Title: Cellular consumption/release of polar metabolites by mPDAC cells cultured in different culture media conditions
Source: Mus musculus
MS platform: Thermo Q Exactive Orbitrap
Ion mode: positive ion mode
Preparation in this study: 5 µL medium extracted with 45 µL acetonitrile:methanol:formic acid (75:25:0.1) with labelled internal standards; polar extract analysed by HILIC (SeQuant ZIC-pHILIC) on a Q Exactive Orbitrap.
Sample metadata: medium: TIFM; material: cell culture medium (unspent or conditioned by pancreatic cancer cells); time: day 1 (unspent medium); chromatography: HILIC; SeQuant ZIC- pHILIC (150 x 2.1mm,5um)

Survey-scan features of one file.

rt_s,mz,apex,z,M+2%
395,159.499,5.6e5,-,-
395,294.448,5.3e5,-,-
395,79.029,3.3e5,-,-
395,437.020,3.2e5,-,-
395,94.785,3.0e5,-,-
397,321.203,9.6e5,-,-
397,92.482,4.7e5,-,-
397,211.764,4.6e5,-,-
397,662.522,4.4e5,-,-
397,245.197,4.2e5,-,-
397,384.583,4.1e5,-,-
397,192.272,3.8e5,-,-
397,210.080,3.7e5,-,-
397,360.177,3.6e5,-,-
397,395.816,3.5e5,-,-
397,106.087,3.4e5,-,-
397,71.804,2.6e5,-,-
397,74.239,2.5e5,-,-
398,288.193,6.9e5,-,-
398,159.555,6.4e5,-,-
398,638.006,5.5e5,-,-
398,140.069,5.1e5,-,-
398,272.080,4.8e5,-,-
398,250.890,4.7e5,-,-
398,216.328,4.6e5,-,-
398,168.776,4.5e5,-,-
398,221.040,4.3e5,-,-
398,133.073,4.1e5,-,-
398,86.060,3.8e5,-,-
398,227.562,3.8e5,-,-
398,232.651,3.7e5,-,-
398,90.042,3.4e5,-,-
398,158.611,3.3e5,-,-
398,109.809,3.0e5,-,-
398,74.230,3.0e5,-,-
398,74.237,2.9e5,-,-
398,81.207,2.7e5,-,-
399,120.102,6.7e5,-,-
399,350.418,6.1e5,-,-
399,188.444,6.0e5,-,-
399,257.148,6.0e5,-,-
399,159.438,5.6e5,-,-
399,224.258,5.4e5,-,-
399,662.501,5.3e5,-,-
399,188.438,5.3e5,-,-
399,149.337,5.2e5,-,-
399,119.329,4.7e5,-,-
399,162.562,4.7e5,-,-
399,136.105,4.5e5,-,-
399,103.912,4.4e5,-,-
399,312.400,4.3e5,-,-
399,117.451,4.2e5,-,-
399,256.784,4.2e5,-,-
399,128.709,3.9e5,-,-
399,85.210,3.9e5,-,-
399,86.032,3.8e5,-,-
399,146.713,3.7e5,-,-
399,86.420,3.7e5,-,-
399,287.220,3.6e5,-,-
399,261.045,3.4e5,-,-
399,176.484,3.2e5,-,-
399,72.699,3.0e5,-,-
399,85.205,2.9e5,-,-
399,76.776,2.7e5,-,-
399,74.540,2.4e5,-,-
400,138.043,8.0e5,-,-
400,350.414,7.2e5,-,-
400,336.086,6.3e5,-,-
400,159.435,5.7e5,-,-
400,99.056,5.6e5,-,-
400,184.731,5.3e5,-,-
400,586.854,5.2e5,-,-
400,97.534,5.0e5,-,-
400,237.909,4.9e5,-,-
400,469.809,4.5e5,-,-
400,85.201,3.9e5,-,-
400,179.950,3.9e5,-,-
400,152.945,3.9e5,-,-
400,312.404,3.9e5,-,-
400,264.963,3.8e5,-,-
400,104.427,3.7e5,-,-
400,92.483,3.5e5,-,-
400,98.818,3.5e5,-,-
400,89.217,3.3e5,-,-
400,88.784,3.2e5,-,-
400,88.810,3.1e5,-,-
400,85.261,3.1e5,-,-
400,82.284,2.4e5,-,-
401,307.045,9.0e5,-,-
401,159.553,7.3e5,-,-
401,523.460,6.9e5,-,-
401,753.781,5.3e5,-,-
401,99.431,4.0e5,-,-
401,144.157,3.9e5,-,-
401,437.019,3.8e5,-,-
401,107.608,3.8e5,-,-
401,197.556,3.6e5,-,-
401,98.002,3.4e5,-,-
401,93.019,3.4e5,-,-
401,85.213,3.4e5,-,-
